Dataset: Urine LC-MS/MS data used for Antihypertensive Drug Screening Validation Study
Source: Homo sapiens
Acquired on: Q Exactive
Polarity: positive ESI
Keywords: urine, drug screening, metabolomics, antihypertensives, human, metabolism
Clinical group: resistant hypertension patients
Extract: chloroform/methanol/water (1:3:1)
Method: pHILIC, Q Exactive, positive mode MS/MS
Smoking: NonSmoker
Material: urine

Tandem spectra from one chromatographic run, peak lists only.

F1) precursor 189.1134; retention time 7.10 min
BEGIN PEAKS
1) 189.113 [784]
2) 148.087 [418]
3) 107.060 [999]
4) 66.034 [463]
END PEAKS

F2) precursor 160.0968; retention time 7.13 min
BEGIN PEAKS
1) 160.097 [457]
2) 142.086 [984]
3) 124.076 [141]
4) 100.075 [351]
5) 98.097 [88]
6) 98.060 [999]
7) 96.081 [84]
8) 86.060 [257]
9) 70.065 [322]
10) 69.033 [310]
END PEAKS

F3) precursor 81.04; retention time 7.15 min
BEGIN PEAKS
1) 54.034 [999]
2) 53.998 [363]
END PEAKS

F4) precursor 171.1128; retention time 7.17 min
BEGIN PEAKS
1) 171.113 [779]
2) 130.087 [155]
3) 130.050 [288]
4) 125.108 [999]
5) 112.076 [208]
6) 89.071 [135]
7) 84.081 [138]
8) 84.044 [435]
9) 72.045 [290]
10) 55.055 [146]
END PEAKS

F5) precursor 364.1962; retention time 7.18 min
BEGIN PEAKS
1) 153.128 [709]
2) 141.018 [266]
3) 135.117 [981]
4) 107.085 [999]
5) 95.085 [345]
6) 95.012 [156]
7) 93.070 [702]
8) 91.054 [365]
9) 85.028 [188]
10) 79.054 [150]
END PEAKS

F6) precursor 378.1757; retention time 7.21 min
BEGIN PEAKS
1) 185.117 [170]
2) 167.107 [920]
3) 149.097 [175]
4) 139.112 [237]
5) 123.117 [128]
6) 121.101 [999]
7) 93.070 [811]
8) 91.054 [245]
9) 81.070 [270]
10) 79.055 [276]
END PEAKS

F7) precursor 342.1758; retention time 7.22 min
BEGIN PEAKS
1) 149.118 [426]
2) 141.017 [89]
3) 131.107 [87]
4) 117.091 [62]
5) 99.044 [63]
6) 95.013 [110]
7) 85.028 [104]
8) 73.065 [999]
9) 59.049 [206]
END PEAKS

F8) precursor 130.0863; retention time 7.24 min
BEGIN PEAKS
1) 130.086 [486]
2) 112.076 [999]
3) 95.049 [70]
4) 94.065 [62]
5) 84.081 [586]
6) 84.044 [70]
7) 73.028 [58]
8) 67.054 [72]
9) 58.065 [188]
END PEAKS

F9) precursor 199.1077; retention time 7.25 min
BEGIN PEAKS
1) 199.107 [999]
2) 181.096 [429]
3) 163.087 [557]
4) 135.092 [483]
5) 133.076 [313]
6) 121.076 [614]
7) 112.076 [196]
8) 109.076 [240]
9) 100.076 [221]
10) 69.070 [240]
END PEAKS

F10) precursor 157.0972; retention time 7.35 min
BEGIN PEAKS
1) 157.098 [69]
2) 116.071 [999]
3) 111.092 [148]
4) 99.044 [39]
5) 98.060 [209]
6) 71.049 [73]
7) 70.065 [136]
8) 57.034 [43]
9) 55.055 [56]
10) 55.018 [154]
END PEAKS

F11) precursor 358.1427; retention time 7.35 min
BEGIN PEAKS
1) 313.083 [231]
2) 295.073 [134]
3) 271.073 [481]
4) 225.070 [169]
5) 208.044 [999]
6) 166.032 [640]
7) 149.005 [234]
8) 140.016 [903]
9) 121.010 [152]
10) 96.044 [250]
END PEAKS

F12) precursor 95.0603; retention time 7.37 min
BEGIN PEAKS
1) 95.060 [619]
2) 68.049 [68]
3) 54.034 [828]
4) 53.998 [999]
END PEAKS
